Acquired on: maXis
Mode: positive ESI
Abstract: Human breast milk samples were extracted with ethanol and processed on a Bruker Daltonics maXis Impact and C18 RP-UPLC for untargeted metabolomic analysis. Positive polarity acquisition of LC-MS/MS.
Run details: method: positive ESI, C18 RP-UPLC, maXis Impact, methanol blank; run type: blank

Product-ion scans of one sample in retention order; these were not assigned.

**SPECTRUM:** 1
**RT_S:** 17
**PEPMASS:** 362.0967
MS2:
97.0297 41,
98.9723 18,
127.0374 31,
128.0399 20,
145.0495 30,
146.0210 21,
149.0283 18,
152.0240 19,
155.0276 16,
158.9994 18,
164.0277 22,
170.0316 37,
170.9971 27,
177.0070 36,
179.0207 26,
182.0325 71,
185.0089 19,
185.0417 24,
191.0369 49,
195.0183 26,
200.0456 85,
201.0049 33,
203.0225 19,
203.0508 34,
214.0038 17,
219.0145 22,
237.0304 29,
261.0254 32,
272.0588 29,
279.0396 51,
287.0472 16,
297.0551 21,
305.0873 39,
314.0762 17,
321.0517 32,
347.0967 100
$$$$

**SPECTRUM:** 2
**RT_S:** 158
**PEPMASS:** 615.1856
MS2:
146.0733 4,
218.0431 3,
279.1030 6,
301.0751 19,
302.0787 6,
318.0523 3,
323.0519 6,
337.1037 100,
337.1543 7,
338.1087 15,
339.1133 4,
344.0368 3,
363.0497 3,
393.9524 5,
405.0465 3,
414.9843 4,
469.5278 4,
479.8943 3,
487.2255 4,
543.0577 3,
550.9524 5
$$$$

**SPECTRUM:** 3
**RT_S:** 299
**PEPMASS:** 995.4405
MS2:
129.0994 14,
138.0532 26,
168.0721 12,
169.0975 12,
169.1388 23,
183.1482 26,
198.1299 16,
211.1452 41,
217.1340 16,
226.1191 100,
242.1517 14,
245.1293 18,
268.1649 23,
282.1812 15,
318.1470 20,
323.1693 23,
339.2059 15,
340.1554 16,
340.1861 13,
354.1725 13,
387.1949 12,
388.7304 14,
425.2477 13,
436.2509 17,
453.2405 17,
464.2833 13,
465.2073 12,
470.2444 18,
473.2429 14,
550.3063 17,
578.2885 17,
636.3001 14,
698.3586 14,
701.4054 13,
716.3520 19,
845.4164 13
$$$$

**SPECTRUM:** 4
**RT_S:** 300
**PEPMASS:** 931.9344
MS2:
110.0701 18,
115.0864 20,
120.0830 16,
129.1058 21,
169.0997 16,
169.1321 14,
183.1484 77,
184.1531 20,
198.1219 62,
202.1209 21,
204.1023 14,
211.1430 65,
212.1398 14,
217.1373 30,
226.1192 100,
226.1595 18,
227.1219 14,
228.1293 30,
245.1282 17,
268.1649 26,
309.1558 20,
318.1425 20,
323.1706 14,
324.2274 16,
325.1889 15,
340.1646 24,
354.1769 21,
366.1400 15,
367.2429 17,
396.2213 14,
453.2454 20,
470.2463 20,
507.2366 17,
550.3048 15,
572.3247 15,
578.2980 20
$$$$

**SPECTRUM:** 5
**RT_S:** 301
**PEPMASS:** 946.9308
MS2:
115.0921 12,
136.0789 17,
169.1341 29,
183.1501 63,
198.1292 14,
209.0901 12,
211.1447 29,
212.1037 15,
217.1346 22,
226.1192 100,
227.1019 22,
233.1264 11,
260.1099 11,
308.1953 12,
318.1449 24,
323.1725 26,
324.1750 11,
324.2263 14,
340.1624 19,
340.2047 12,
406.7373 11,
410.2332 14,
426.2335 14,
437.2672 13,
458.2701 11,
480.3118 12,
500.2759 11,
507.2242 11,
515.7713 12,
550.3427 15,
578.3203 19,
629.3235 14,
679.3997 11,
697.3724 17,
777.4641 11,
862.4978 11
$$$$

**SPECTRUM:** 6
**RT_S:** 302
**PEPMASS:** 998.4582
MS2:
115.0871 21,
120.0823 14,
129.1013 14,
136.0773 16,
169.0974 21,
169.1325 29,
183.1493 58,
197.1283 15,
198.1241 19,
209.0911 14,
211.1451 61,
217.1357 16,
226.1187 100,
226.1533 31,
227.1191 19,
233.1295 22,
245.1280 14,
261.1217 14,
268.1672 14,
282.1775 16,
318.1452 14,
324.2326 14,
327.1690 19,
339.2025 16,
340.1618 26,
354.1802 16,
367.2385 20,
410.2399 25,
436.2549 18,
453.2457 20,
465.2156 13,
578.2971 20,
629.3248 15,
698.3530 18,
699.3419 13,
776.4656 14
$$$$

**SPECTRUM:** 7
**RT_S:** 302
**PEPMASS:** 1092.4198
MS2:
120.0790 11,
136.0760 20,
169.1323 18,
183.1485 50,
198.1241 19,
200.1409 12,
211.1447 78,
226.1192 100,
226.1554 11,
227.1169 14,
242.1483 12,
245.1281 12,
261.1200 12,
268.1661 21,
318.1470 15,
323.1697 16,
340.1648 20,
340.1855 17,
354.1763 14,
367.2323 15,
410.2360 28,
436.2551 39,
437.2166 12,
453.2515 17,
470.2466 12,
479.2728 11,
480.3145 14,
500.2828 15,
511.2884 19,
567.3202 12,
578.2989 12,
579.3312 11,
599.3004 11,
716.3600 15,
776.4560 14,
829.4445 13
$$$$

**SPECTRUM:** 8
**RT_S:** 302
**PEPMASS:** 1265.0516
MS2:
129.0995 13,
136.0777 21,
169.1353 13,
183.1483 37,
198.1193 19,
211.1420 25,
217.1329 13,
226.1166 100,
226.1538 24,
227.1147 16,
245.1283 13,
261.1240 12,
268.1658 55,
298.1789 19,
309.1588 14,
310.2065 13,
318.1472 20,
323.1696 29,
324.2292 35,
327.1881 12,
339.1962 11,
340.1646 21,
344.1974 17,
410.2455 20,
436.2539 42,
453.2429 14,
454.2329 14,
473.2355 19,
566.3303 18,
598.2983 20,
624.3684 14,
675.3444 15,
697.3692 17,
712.3966 11,
713.4171 13,
1144.6860 11
$$$$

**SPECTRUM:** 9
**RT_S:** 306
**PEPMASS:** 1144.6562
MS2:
169.0979 22,
169.1334 14,
183.1494 21,
197.1292 15,
198.1233 22,
211.1456 50,
226.1183 100,
227.1234 12,
305.1631 12,
323.1711 23,
325.1831 13,
327.1677 14,
340.1618 20,
344.1905 11,
410.2402 32,
422.2375 13,
426.2442 14,
436.2557 22,
437.2129 13,
448.2345 12,
453.2437 23,
459.2376 12,
460.2202 12,
473.2426 23,
533.3146 17,
566.3333 21,
572.3130 13,
578.3236 15,
607.3805 11,
624.3615 17,
677.3966 15,
697.3698 11,
776.4650 13,
829.4697 12,
946.5184 12,
1144.6534 13
$$$$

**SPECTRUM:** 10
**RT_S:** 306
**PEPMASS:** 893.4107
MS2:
110.0721 15,
115.0843 13,
120.0797 12,
129.1044 16,
136.0767 23,
169.1301 13,
183.1472 36,
197.1281 10,
198.1246 33,
209.0936 11,
211.1420 38,
217.1349 13,
226.1180 100,
226.1501 12,
227.1011 12,
227.1236 12,
233.1316 9,
240.1300 9,
282.1807 10,
318.1416 11,
323.1709 17,
340.1632 13,
354.1773 17,
411.2462 9,
436.2553 12,
453.2443 9,
465.2180 9,
473.2428 10,
480.3189 14,
500.2881 10,
507.2216 10,
578.3041 12,
598.2946 12,
629.3284 11,
716.3513 11,
776.4697 9
$$$$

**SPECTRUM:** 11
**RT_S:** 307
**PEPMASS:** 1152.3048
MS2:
115.0863 38,
120.0830 19,
129.1049 21,
136.0750 19,
169.0953 25,
169.1367 20,
183.1500 86,
198.1235 28,
211.1463 66,
212.1421 20,
215.1405 20,
226.1196 100,
226.1527 29,
227.1222 28,
252.1069 20,
268.1664 18,
309.1558 20,
323.1750 23,
325.2216 19,
327.1693 22,
340.1768 19,
354.1713 19,
408.2636 23,
410.2405 22,
426.2326 19,
436.2550 18,
453.2480 31,
465.2108 24,
470.2484 25,
473.2397 22,
509.3097 19,
566.3289 23,
598.2979 28,
624.3721 30,
776.4594 18,
889.5538 35
$$$$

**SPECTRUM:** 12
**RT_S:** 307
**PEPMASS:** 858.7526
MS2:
101.0720 18,
110.0686 20,
115.0862 15,
120.0848 13,
129.1088 15,
136.0727 11,
183.1498 34,
197.1278 12,
198.1252 32,
209.0915 12,
211.1423 69,
217.1330 16,
226.1180 100,
227.1214 18,
228.1394 12,
233.1239 21,
245.1286 30,
318.1429 11,
323.1685 18,
327.1655 13,
354.1760 23,
396.2144 11,
410.2416 13,
425.2552 18,
436.2596 18,
438.3047 13,
465.2108 13,
469.2556 13,
470.2514 13,
473.2403 15,
500.2852 18,
511.2927 13,
615.3624 13,
698.3483 12,
716.3523 14,
776.4986 11
$$$$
